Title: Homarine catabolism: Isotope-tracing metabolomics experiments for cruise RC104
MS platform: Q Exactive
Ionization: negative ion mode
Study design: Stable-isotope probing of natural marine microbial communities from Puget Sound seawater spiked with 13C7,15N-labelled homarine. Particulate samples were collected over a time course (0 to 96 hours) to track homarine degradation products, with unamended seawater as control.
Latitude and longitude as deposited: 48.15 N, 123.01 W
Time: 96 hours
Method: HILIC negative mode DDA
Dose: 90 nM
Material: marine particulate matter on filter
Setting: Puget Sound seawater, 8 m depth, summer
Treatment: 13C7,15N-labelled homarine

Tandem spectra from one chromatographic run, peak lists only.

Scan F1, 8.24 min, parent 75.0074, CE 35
• 59.966 <1.000>

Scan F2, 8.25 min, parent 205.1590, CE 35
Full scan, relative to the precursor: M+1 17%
• 56.995 <0.021>
• 61.987 <0.005>
• 80.027 <0.005>
• 94.980 <0.008>
• 119.049 <0.009>
• 123.901 <0.008>
• 125.899 <0.009>
• 152.971 <0.032>
• 161.060 <0.011>
• 162.955 <0.011>
• 164.971 <0.173>
• 165.972 <0.013>
• 166.054 <0.032>
• 189.128 <0.009>
• 192.963 <0.041>
• 200.144 <0.005>
• 205.159 <1.000>

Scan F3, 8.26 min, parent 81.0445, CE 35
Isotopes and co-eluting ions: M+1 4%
• 64.018 <0.053>
• 65.013 <0.190>
• 81.045 <1.000>

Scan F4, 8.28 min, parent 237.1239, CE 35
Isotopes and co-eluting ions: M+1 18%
• 150.128 <0.020>
• 180.948 <0.012>
• 193.134 <0.061>
• 203.861 <0.013>
• 221.155 <0.021>
• 221.166 <0.020>
• 237.124 <1.000>

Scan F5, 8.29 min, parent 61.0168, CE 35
• 60.992 <1.000>

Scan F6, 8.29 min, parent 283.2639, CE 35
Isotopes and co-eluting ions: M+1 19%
• 61.987 <0.016>
• 109.065 <0.006>
• 189.102 <0.010>
• 221.118 <0.011>
• 283.264 <1.000>

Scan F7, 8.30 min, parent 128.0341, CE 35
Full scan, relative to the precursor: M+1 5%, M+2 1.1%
• 79.956 <0.015>
• 82.029 <0.017>
• 84.044 <0.008>
• 120.950 <0.006>
• 128.034 <1.000>

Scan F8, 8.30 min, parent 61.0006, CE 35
• 60.992 <1.000>

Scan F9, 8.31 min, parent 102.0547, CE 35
• 61.987 <0.150>
• 73.028 <0.726>
• 74.992 <0.092>
• 102.055 <1.000>

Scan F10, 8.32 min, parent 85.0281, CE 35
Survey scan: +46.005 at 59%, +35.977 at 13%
• 58.069 <0.061>
• 59.028 <0.063>
• 63.068 <0.072>
• 68.955 <0.253>
• 75.066 <0.066>
• 85.028 <1.000>

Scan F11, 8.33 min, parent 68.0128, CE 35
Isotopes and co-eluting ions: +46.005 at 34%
• 50.002 <0.391>
• 65.997 <0.035>
• 68.013 <1.000>

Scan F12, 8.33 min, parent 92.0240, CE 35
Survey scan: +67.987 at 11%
• 50.002 <0.082>
• 51.006 <0.030>
• 63.994 <0.037>
• 65.013 <1.000>
• 75.989 <0.044>
• 86.926 <0.037>
• 92.024 <0.715>

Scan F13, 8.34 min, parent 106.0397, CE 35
• 59.995 <0.031>
• 64.018 <0.093>
• 65.013 <0.138>
• 97.111 <0.005>
• 106.040 <1.000>

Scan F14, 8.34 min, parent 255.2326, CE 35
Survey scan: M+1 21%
• 218.916 <0.005>
• 255.233 <1.000>

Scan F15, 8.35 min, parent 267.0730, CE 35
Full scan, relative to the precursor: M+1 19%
• 73.040 <0.015>
• 92.024 <0.024>
• 135.030 <1.000>
• 150.041 <0.012>
• 151.039 <0.015>
• 193.098 <0.011>
• 237.088 <0.022>
• 267.074 <0.529>

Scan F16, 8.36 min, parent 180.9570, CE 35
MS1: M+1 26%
• 61.987 <0.017>
• 74.993 <1.000>
• 78.958 <0.027>
• 80.916 <0.117>
• 91.125 <0.015>
• 140.965 <0.485>
• 154.018 <0.016>
• 158.975 <0.152>
• 168.948 <0.254>
• 180.957 <0.031>

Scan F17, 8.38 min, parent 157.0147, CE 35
• 59.013 <0.008>
• 65.013 <0.050>
• 74.992 <0.114>
• 78.972 <0.057>
• 79.956 <0.008>
• 79.980 <0.056>
• 85.092 <0.007>
• 89.013 <0.022>
• 90.970 <0.619>
• 91.029 <0.014>
• 92.049 <0.153>
• 93.053 <0.560>
• 93.959 <0.014>
• 94.037 <0.009>
• 113.060 <0.015>
• 115.029 <0.040>
• 130.040 <0.156>
• 133.984 <0.014>
• 134.022 <0.008>
• 134.972 <0.010>
• 139.075 <0.014>
• 157.015 <1.000>

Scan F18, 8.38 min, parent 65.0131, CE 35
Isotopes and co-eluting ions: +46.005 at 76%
• 61.076 <0.006>
• 65.013 <1.000>

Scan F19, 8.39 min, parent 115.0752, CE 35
• 59.013 <0.221>
• 71.013 <0.119>
• 71.049 <0.132>
• 73.039 <0.120>
• 74.992 <0.096>
• 115.075 <1.000>

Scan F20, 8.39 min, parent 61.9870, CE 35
• 61.987 <1.000>
• 61.995 <0.199>

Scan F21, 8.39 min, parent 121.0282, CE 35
• 54.900 <0.083>
• 65.013 <0.100>
• 65.997 <0.221>
• 72.876 <0.092>
• 72.919 <0.074>
• 93.033 <0.616>
• 94.992 <0.099>
• 115.130 <0.075>
• 121.028 <1.000>

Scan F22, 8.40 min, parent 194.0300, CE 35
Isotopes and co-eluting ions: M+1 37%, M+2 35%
• 94.029 <0.303>
• 108.044 <0.571>
• 148.024 <0.437>
• 168.051 <1.000>
• 176.929 <0.139>
• 194.030 <0.425>

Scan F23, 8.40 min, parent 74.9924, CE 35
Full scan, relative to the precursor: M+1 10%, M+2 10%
• 59.966 <0.010>
• 72.992 <0.006>
• 74.993 <1.000>

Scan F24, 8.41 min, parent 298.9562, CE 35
• 53.920 <0.355>
• 79.956 <0.381>
• 124.990 <0.678>
• 219.219 <1.000>
• 280.903 <0.591>

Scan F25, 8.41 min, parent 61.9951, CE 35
• 61.987 <1.000>
• 61.995 <0.177>

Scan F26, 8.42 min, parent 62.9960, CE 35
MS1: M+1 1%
• 62.996 <1.000>

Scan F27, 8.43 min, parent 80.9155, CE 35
• 65.013 <0.007>
• 80.916 <1.000>

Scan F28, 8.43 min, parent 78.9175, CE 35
• 78.918 <1.000>

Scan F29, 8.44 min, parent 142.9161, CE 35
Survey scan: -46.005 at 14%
• 50.907 <0.104>
• 58.045 <0.103>
• 63.961 <0.141>
• 74.993 <0.134>
• 76.990 <1.000>
• 80.915 <0.417>
• 81.073 <0.113>
• 94.979 <0.144>
• 99.924 <0.119>

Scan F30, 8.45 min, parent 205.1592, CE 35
• 56.995 <0.022>
• 61.987 <0.005>
• 152.970 <0.019>
• 162.955 <0.007>
• 164.970 <0.097>
• 166.053 <0.039>
• 166.157 <0.005>
• 189.128 <0.009>
• 192.963 <0.024>
• 205.159 <1.000>
